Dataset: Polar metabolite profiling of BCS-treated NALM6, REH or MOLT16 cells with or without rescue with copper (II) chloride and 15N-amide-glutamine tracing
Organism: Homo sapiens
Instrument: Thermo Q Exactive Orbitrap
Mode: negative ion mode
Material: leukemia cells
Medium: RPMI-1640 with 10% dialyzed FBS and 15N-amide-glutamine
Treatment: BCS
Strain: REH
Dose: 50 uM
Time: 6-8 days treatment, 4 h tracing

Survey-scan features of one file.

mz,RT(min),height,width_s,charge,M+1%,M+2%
381.084,10.13,1.8e5,13,-,-,-
318.047,10.13,1.6e5,25,-,-,-
524.080,10.14,3.9e5,10,1,11,-
382.081,10.15,5.9e5,16,-,-,-
506.071,10.15,5.5e5,9,1,24,-
296.044,10.15,4.9e5,11,-,-,-
267.073,10.15,4.2e5,13,-,-,-
116.037,10.15,2.4e5,15,-,-,-
256.237,10.15,1.9e5,9,-,-,-
291.073,10.15,1.9e5,10,-,-,-
312.039,10.15,1.6e5,7,-,-,-
256.024,10.15,1.6e5,9,-,-,-
336.056,10.15,1.4e5,7,-,-,-
218.031,10.17,1.2e6,45,-,-,-
128.001,10.17,6.5e5,49,-,-,-
318.095,10.17,3.7e5,12,-,-,-
186.954,10.17,2.6e5,15,-,-,-
346.057,10.17,2.2e5,10,-,-,-
100.988,10.17,2.1e5,15,-,-,-
339.058,10.20,7.1e5,17,-,-,-
303.531,10.20,4.1e5,11,2,56,-
129.016,10.20,3.8e5,10,-,-,-
129.059,10.20,3.0e5,10,-,-,-
156.014,10.20,2.0e5,13,-,-,-
346.047,10.20,1.5e5,13,-,-,-
229.977,10.20,1.5e5,10,-,-,-
300.037,10.20,1.4e5,20,-,-,-
608.071,10.22,2.2e6,13,1,26,8
606.076,10.22,1.4e6,12,-,-,-
191.011,10.22,9.0e5,15,-,-,-
365.054,10.22,6.5e5,19,-,-,-
481.040,10.22,2.5e5,12,-,-,-
258.039,10.22,1.8e5,10,-,-,-
149.038,10.22,1.7e5,9,-,-,-
168.992,10.25,1.1e6,13,-,-,-
129.016,10.25,8.3e5,12,-,-,-
190.950,10.25,5.3e5,13,-,-,-
128.982,10.25,4.1e5,4,-,-,-
401.086,10.25,2.6e5,16,-,-,-
424.056,10.25,2.0e5,4,-,-,-
474.084,10.25,1.5e5,6,-,-,-
584.125,10.25,1.4e5,17,-,-,-
302.534,10.27,1.9e5,13,-,-,-
409.067,10.27,1.5e5,16,-,-,-
521.994,10.27,1.5e5,16,-,-,-
429.059,10.27,1.3e6,19,-,-,-
279.940,10.27,1.2e6,15,1,7,-
147.037,10.27,1.0e6,16,-,-,-
147.037,10.27,9.5e5,12,-,-,-
129.025,10.27,8.1e5,17,-,-,-
217.036,10.27,3.2e5,42,-,-,-
86.001,10.27,3.0e5,19,-,-,-
427.025,10.27,2.5e5,23,-,-,-
301.018,10.27,2.2e5,10,-,-,-
279.948,10.27,2.1e5,16,-,-,-
116.985,10.27,2.0e5,6,-,-,-
364.058,10.27,1.9e5,20,-,-,-
194.028,10.27,1.9e5,9,-,-,-
407.006,10.27,1.6e5,4,-,-,-
503.983,10.27,1.6e5,13,-,-,-
317.050,10.27,1.4e5,20,-,-,-
618.087,10.27,1.4e5,6,-,-,-
538.087,10.27,1.4e5,12,-,-,-
425.004,10.29,1.8e6,19,1,17,-
403.063,10.29,1.4e6,16,-,-,-
617.031,10.29,6.9e5,14,-,-,-
530.101,10.29,3.4e5,16,-,-,-
381.543,10.29,1.9e5,15,-,-,-
131.000,10.30,1.7e6,20,-,-,-
112.014,10.30,1.2e6,22,-,-,-
208.047,10.30,6.0e5,25,-,-,-
281.028,10.30,5.3e5,16,1,9,-
303.033,10.30,5.1e5,16,-,-,-
512.090,10.30,4.7e5,13,-,-,-
200.999,10.30,4.6e5,191,-,-,-
461.025,10.30,4.5e5,16,1,13,-
89.013,10.30,3.8e5,16,-,-,-
172.027,10.30,3.7e5,34,-,-,-
219.176,10.30,3.1e5,38,-,-,-
299.039,10.30,3.1e5,18,-,-,-
539.003,10.30,2.9e5,15,1,42,-
487.022,10.30,2.5e5,19,-,-,-
253.051,10.30,2.4e5,5,-,-,-
407.064,10.30,2.2e5,4,-,-,-
341.975,10.30,2.1e5,17,-,-,-
263.018,10.30,2.0e5,16,-,-,-
398.058,10.30,2.0e5,21,-,-,-
506.057,10.30,1.9e5,7,-,-,-
457.025,10.30,1.7e5,12,-,-,-
423.040,10.31,2.0e6,17,-,-,-
257.982,10.31,1.9e6,3,1,13,-
441.051,10.31,1.7e6,15,-,-,-
405.030,10.31,7.1e5,19,-,-,-
380.053,10.31,5.7e5,3,-,-,-
439.014,10.31,1.9e5,12,-,-,-
397.043,10.31,1.9e5,20,-,-,-
343.029,10.32,6.5e5,16,-,-,-
76.970,10.32,6.4e5,46,-,-,-
173.027,10.32,3.2e5,10,-,-,-
465.089,10.32,2.7e5,25,-,-,-
558.097,10.32,2.4e5,10,-,-,-
294.994,10.32,2.4e5,23,-,-,-
618.034,10.32,1.9e5,15,-,-,-
655.061,10.32,1.8e5,13,-,-,-
250.987,10.32,1.4e5,13,-,-,-
421.074,10.34,1.5e6,13,1,16,11
341.073,10.34,1.0e6,23,-,-,-
520.992,10.34,6.5e5,16,-,-,-
599.021,10.34,6.1e5,14,1,40,-
635.042,10.34,4.4e5,13,-,-,-
443.014,10.34,1.3e6,19,1,24,-
502.982,10.34,7.5e5,12,-,-,-
110.026,10.34,4.2e5,88,-,-,-
140.985,10.34,3.5e5,13,-,-,-
619.082,10.34,3.4e5,12,1,34,-
251.018,10.34,3.1e5,16,-,-,-
216.021,10.34,2.4e5,20,-,-,-
653.052,10.34,2.4e5,10,-,-,-
233.007,10.34,2.3e5,7,-,-,-
181.063,10.34,2.3e5,10,-,-,-
404.066,10.34,2.3e5,12,-,-,-
560.076,10.34,1.7e5,9,-,-,-
367.071,10.34,1.7e5,25,-,-,-
416.070,10.34,1.7e5,3,-,-,-
317.063,10.34,1.6e5,10,-,-,-
231.052,10.34,1.6e5,12,-,-,-
153.032,10.34,1.6e5,9,-,-,-
226.019,10.34,1.5e5,6,-,-,-
523.043,10.34,1.4e5,4,-,-,-
336.057,10.34,1.4e5,6,-,-,-
88.012,10.37,1.6e6,20,-,-,-
217.017,10.37,1.0e6,22,-,-,-
129.026,10.37,8.8e5,20,-,-,-
73.030,10.37,8.3e5,23,-,-,-
601.071,10.37,5.9e5,12,1,41,-
147.040,10.37,3.1e5,6,-,-,-
519.075,10.37,2.7e5,6,1,45,-
442.054,10.37,2.5e5,15,-,-,-
419.098,10.37,2.2e5,13,-,-,-
148.037,10.37,2.1e5,7,-,-,-
327.048,10.37,1.9e5,12,-,-,-
375.069,10.37,1.9e5,15,-,-,-
430.062,10.37,1.8e5,20,-,-,-
377.035,10.37,1.4e5,17,-,-,-
583.061,10.39,2.5e5,17,-,-,-
505.032,10.39,2.3e5,17,1,42,-
559.097,10.39,1.4e5,12,-,-,-
347.041,10.39,1.4e6,15,1,13,-
152.982,10.39,1.3e6,28,-,-,-
541.062,10.39,1.1e6,9,1,20,4
366.068,10.39,9.4e5,29,-,-,-
559.073,10.39,8.0e5,9,-,-,-
129.016,10.39,7.1e5,6,-,-,-
102.028,10.39,4.0e5,20,-,-,-
193.063,10.39,2.8e5,6,-,-,-
151.053,10.39,2.8e5,15,-,-,-
113.007,10.39,2.8e5,16,-,-,-
318.047,10.39,2.5e5,4,-,-,-
348.037,10.39,2.2e5,12,-,-,-
289.068,10.39,2.0e5,12,-,-,-
513.094,10.39,1.8e5,4,-,-,-
131.028,10.39,1.7e5,6,-,-,-
243.027,10.39,1.6e5,4,-,-,-
539.069,10.41,3.5e5,11,-,-,-
586.993,10.42,1.5e6,3,1,16,-
138.988,10.42,1.3e6,4,-,-,-
602.989,10.42,9.9e5,2,-,-,-
191.031,10.42,9.5e5,9,-,-,-
183.972,10.42,8.3e5,26,-,-,-
396.971,10.42,7.2e5,4,-,-,-
276.988,10.42,7.2e5,3,-,-,-
361.039,10.42,6.5e5,19,-,-,-
380.052,10.42,5.3e5,3,-,-,-
605.005,10.42,3.7e5,4,-,-,-
394.993,10.42,3.5e5,4,-,-,-
350.976,10.42,3.3e5,2,-,-,-
260.993,10.42,3.1e5,4,-,-,-
383.066,10.42,3.1e5,8,-,-,-
557.079,10.42,2.8e5,12,1,52,-
275.014,10.42,2.2e5,4,-,-,-
175.017,10.42,1.8e5,6,-,-,-
525.067,10.42,1.7e5,4,-,-,-
319.048,10.42,1.7e5,20,-,-,-
236.998,10.42,1.6e5,4,-,-,-
113.015,10.42,1.5e5,10,-,-,-
377.015,10.44,4.0e5,9,-,-,-
504.010,10.44,3.3e5,12,-,-,-
615.016,10.44,2.1e5,8,-,-,-
459.010,10.44,1.5e5,5,-,-,-
417.053,10.44,2.1e6,12,1,15,-
227.962,10.44,1.1e6,20,-,-,-
368.009,10.44,6.5e5,12,1,17,-
382.966,10.44,3.9e5,53,-,-,-
141.021,10.44,2.3e5,20,-,-,-
84.017,10.44,1.8e5,6,-,-,-
286.920,10.44,1.7e5,6,-,-,-
557.112,10.44,1.6e5,15,-,-,-
406.993,10.44,1.6e5,22,-,-,-
294.084,10.46,8.7e5,33,1,16,-
382.064,10.46,5.0e5,4,-,-,-
